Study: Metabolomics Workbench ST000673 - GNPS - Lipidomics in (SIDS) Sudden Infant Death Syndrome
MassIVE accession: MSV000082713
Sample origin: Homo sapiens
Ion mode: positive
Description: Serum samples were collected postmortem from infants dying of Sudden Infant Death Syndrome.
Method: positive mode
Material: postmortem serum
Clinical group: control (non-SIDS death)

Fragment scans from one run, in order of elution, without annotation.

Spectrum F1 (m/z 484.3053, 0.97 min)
88.1129; 0.22
100.1130; 0.11
265.2191; 0.07
371.3331; 0.06
385.3440; 0.07
389.3407; 0.12
395.3285; 0.08
403.3556; 0.55
413.3394; 0.42
421.3677; 0.11
431.3503; 0.80
449.3591; 0.67
467.3686; 1.00
484.3036; 0.86

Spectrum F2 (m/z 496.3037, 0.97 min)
83.0843; 0.03
100.1137; 0.14
119.0886; 0.06
197.1909; 0.03
263.1262; 0.22
283.1781; 0.05
397.1990; 0.12
415.3605; 0.10
443.3285; 0.03
461.3501; 0.06
461.3716; 0.03
479.3468; 0.07
479.3640; 0.07
496.3024; 1.00

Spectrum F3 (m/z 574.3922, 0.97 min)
197.1154; 0.15
255.1576; 0.07
257.1694; 0.06
283.1879; 0.21
301.2017; 0.04
343.2469; 0.11
371.2807; 0.12
435.2691; 0.07
453.2804; 0.31
514.2095; 0.04
539.3533; 0.54
557.3633; 0.75
557.4403; 0.04
574.3929; 1.00

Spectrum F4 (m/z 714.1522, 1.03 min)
537.1097; 0.03
595.1210; 0.02
610.1373; 0.22
654.1264; 1.00
672.1379; 0.12
714.1475; 0.71

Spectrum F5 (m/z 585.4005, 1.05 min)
171.0964; 0.04
185.1140; 0.03
307.2220; 0.04
441.2837; 0.02
455.3427; 0.07
499.3098; 0.02
499.3280; 0.06
527.3549; 0.05
550.2838; 0.03
550.4078; 0.02
567.3562; 0.05
567.4105; 0.02
568.3835; 0.03
585.3983; 1.00

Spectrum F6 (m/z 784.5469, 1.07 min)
59.0510; 0.01
133.0864; 0.01
145.1232; 0.01
147.0982; 0.01
159.1391; 0.02
177.1087; 0.01
184.0740; 0.01
203.1626; 0.01
616.1715; 0.02
617.1907; 0.01
638.1549; 0.01
748.4836; 0.01
776.0183; 0.01
784.5454; 1.00

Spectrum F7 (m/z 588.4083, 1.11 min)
165.1251; 0.03
197.1178; 0.04
211.1317; 0.18
257.1741; 0.06
297.2057; 0.20
315.2164; 0.05
343.2483; 0.18
385.2972; 0.04
467.3008; 0.28
547.1550; 0.10
547.1770; 0.04
553.3727; 0.37
571.3860; 0.63
588.4066; 1.00

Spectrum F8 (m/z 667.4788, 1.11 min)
59.0544; 0.02
89.0616; 0.02
133.0867; 0.02
147.0998; 0.02
159.1383; 0.03
173.1533; 0.01
191.1272; 0.02
203.1632; 0.01
205.1497; 0.02
249.1686; 0.02
570.4315; 0.03
658.9671; 0.09
659.4717; 0.01
667.4740; 1.00

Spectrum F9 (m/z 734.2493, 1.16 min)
521.1372; 0.03
594.1666; 0.04
616.1730; 1.00
617.1675; 0.03
638.1522; 0.22
674.2259; 0.18
734.2479; 0.09

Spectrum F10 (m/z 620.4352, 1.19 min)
171.0999; 0.02
257.1733; 0.03
271.1890; 0.03
315.2158; 0.07
329.2313; 0.08
343.2460; 0.04
357.2635; 0.03
413.2499; 0.02
441.2833; 0.04
499.3241; 0.19
527.3542; 0.16
585.3978; 1.00
603.4083; 0.09
620.4347; 0.40

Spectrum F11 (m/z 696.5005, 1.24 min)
133.0837; 0.03
147.1006; 0.02
159.1356; 0.03
191.1294; 0.03
365.2585; 0.02
518.1583; 0.02
581.5212; 0.03
636.1579; 0.14
636.1907; 0.03
661.3734; 0.02
679.1978; 0.02
679.3238; 0.03
687.9836; 0.02
696.4954; 1.00

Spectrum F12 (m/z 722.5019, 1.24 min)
133.0835; 0.02
177.1127; 0.02
247.2065; 0.02
273.2190; 0.01
291.2292; 0.03
317.2514; 0.01
335.2551; 0.01
616.1792; 0.03
617.1780; 0.12
640.4111; 0.03
687.4475; 0.01
687.4670; 0.01
705.4781; 0.12
722.5015; 1.00

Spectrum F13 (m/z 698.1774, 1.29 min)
521.1371; 0.13
594.1649; 0.20
638.1559; 1.00
656.1668; 0.10
698.1777; 0.46

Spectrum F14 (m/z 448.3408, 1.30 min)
85.0294; 0.02
223.0506; 0.05
271.2042; 0.02
279.1130; 0.03
319.0499; 0.04
335.1743; 0.03
375.1120; 0.11
431.1735; 0.65
448.3416; 1.00

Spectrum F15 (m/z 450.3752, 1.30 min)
55.0585; 0.10
73.0666; 0.49
145.1215; 0.73
217.1769; 0.26
277.2223; 0.05
289.2385; 0.35
299.1042; 0.06
361.2874; 0.10
377.1140; 0.08
387.3218; 0.06
397.3139; 0.06
432.3697; 0.10
433.1783; 1.00
433.3488; 0.90

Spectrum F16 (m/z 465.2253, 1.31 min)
133.0567; 0.01
161.0382; 0.01
223.1657; 0.02
223.1759; 0.01
233.2197; 0.01
336.0537; 0.02
392.1020; 0.03
401.3489; 0.02
405.1655; 0.31
429.3270; 0.02
447.3454; 0.03
448.1777; 0.05
448.3445; 0.03
465.2240; 1.00

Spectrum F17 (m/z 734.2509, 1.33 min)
594.1667; 0.02
616.1733; 1.00
638.1545; 0.12
674.2277; 0.21
734.2478; 0.09

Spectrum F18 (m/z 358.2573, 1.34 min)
115.0394; 0.09
133.0660; 0.08
145.0989; 0.07
165.0571; 0.07
193.1189; 0.14
221.1136; 0.10
229.0392; 0.06
253.1404; 0.18
256.9633; 0.18
281.2091; 0.32
309.2055; 0.77
309.2455; 0.06
317.1747; 0.07
341.0928; 1.00

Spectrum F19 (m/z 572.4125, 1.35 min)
88.1131; 0.21
102.1282; 0.03
113.0963; 0.05
125.0022; 0.04
184.0738; 1.00
185.0784; 0.04
295.2243; 0.02
423.3141; 0.03
519.4062; 0.03
537.4149; 0.05
554.3361; 0.02
555.3544; 0.06
555.4323; 0.05
572.4093; 0.68

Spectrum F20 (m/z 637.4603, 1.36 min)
257.1723; 0.04
344.2447; 0.08
345.2528; 0.11
346.2599; 0.08
515.3471; 0.14
516.3485; 0.36
525.2963; 0.08
544.3735; 0.06
577.3751; 0.19
600.4137; 0.04
601.4041; 0.05
602.4204; 1.00
620.4292; 0.28
637.4612; 0.84

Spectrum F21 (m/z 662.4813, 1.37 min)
257.1752; 0.02
343.2469; 0.03
513.3400; 0.11
541.3558; 0.02
542.3175; 0.02
558.2769; 0.03
599.4150; 0.13
616.1697; 0.01
617.1747; 0.06
627.4020; 0.04
645.3582; 0.02
645.3996; 0.03
645.4221; 0.02
662.4781; 1.00

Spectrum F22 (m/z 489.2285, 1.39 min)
59.0634; 0.31
105.0755; 0.03
209.1092; 0.05
239.1649; 0.05
265.1717; 0.03
409.3687; 0.03
416.2145; 0.09
436.3856; 0.07
454.3978; 0.05
471.3477; 0.07
472.2643; 0.03
472.2968; 0.35
472.3916; 0.04
489.2282; 1.00

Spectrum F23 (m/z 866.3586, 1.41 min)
521.1375; 0.06
594.1630; 0.15
638.1566; 0.95
656.1682; 0.09
866.3651; 1.00

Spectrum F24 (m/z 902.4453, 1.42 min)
616.1747; 1.00
674.2281; 0.23
902.4333; 0.11

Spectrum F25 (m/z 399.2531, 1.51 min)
55.0591; 0.02
59.0641; 0.03
158.1029; 0.02
199.0728; 0.16
256.9617; 0.04
257.1857; 0.03
296.2965; 0.10
298.1806; 0.03
299.1628; 0.20
338.9708; 0.07
343.1226; 0.04
381.2505; 0.04
381.3151; 0.07
399.2484; 1.00

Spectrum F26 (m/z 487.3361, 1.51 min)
245.1509; 0.14
247.1660; 0.04
263.1593; 0.09
265.1743; 0.06
321.2402; 0.03
367.1936; 0.03
392.3560; 0.04
398.3477; 0.04
410.3749; 0.04
416.3593; 0.12
434.3735; 0.20
452.3747; 0.04
470.3900; 0.31
487.3350; 1.00

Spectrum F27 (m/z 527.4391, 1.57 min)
59.0639; 0.18
113.0956; 0.10
341.1880; 0.02
342.1794; 0.02
442.3094; 0.02
467.1740; 0.07
469.3307; 0.06
483.1703; 0.07
486.2977; 0.05
491.3121; 0.20
510.2956; 0.02
510.3514; 0.03
510.3734; 0.02
527.4379; 1.00

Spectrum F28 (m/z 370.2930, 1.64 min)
121.0646; 0.03
133.0632; 0.04
136.0214; 0.04
148.0873; 0.03
149.0929; 0.05
157.1009; 0.06
164.0158; 0.04
203.1417; 0.12
219.1743; 1.00
227.1295; 0.07
258.0578; 0.05
335.2971; 0.05
353.2737; 0.05
370.2949; 0.11

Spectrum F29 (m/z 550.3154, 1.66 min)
119.0863; 0.41
133.0651; 0.10
135.0795; 0.06
175.0586; 0.04
237.1629; 0.25
279.1292; 0.04
309.1368; 0.09
399.2177; 0.05
413.1926; 0.18
438.1870; 0.04
507.2433; 0.09
509.1083; 0.04
515.3424; 0.09
533.2892; 1.00

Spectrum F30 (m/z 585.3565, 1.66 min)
59.0637; 0.08
104.1090; 0.09
185.0769; 0.07
343.1899; 0.17
361.2278; 0.53
376.3554; 0.07
478.3349; 0.08
497.3375; 0.15
498.3398; 0.23
526.2272; 0.09
550.4509; 0.19
567.3969; 0.11
567.4516; 0.08
585.3498; 1.00
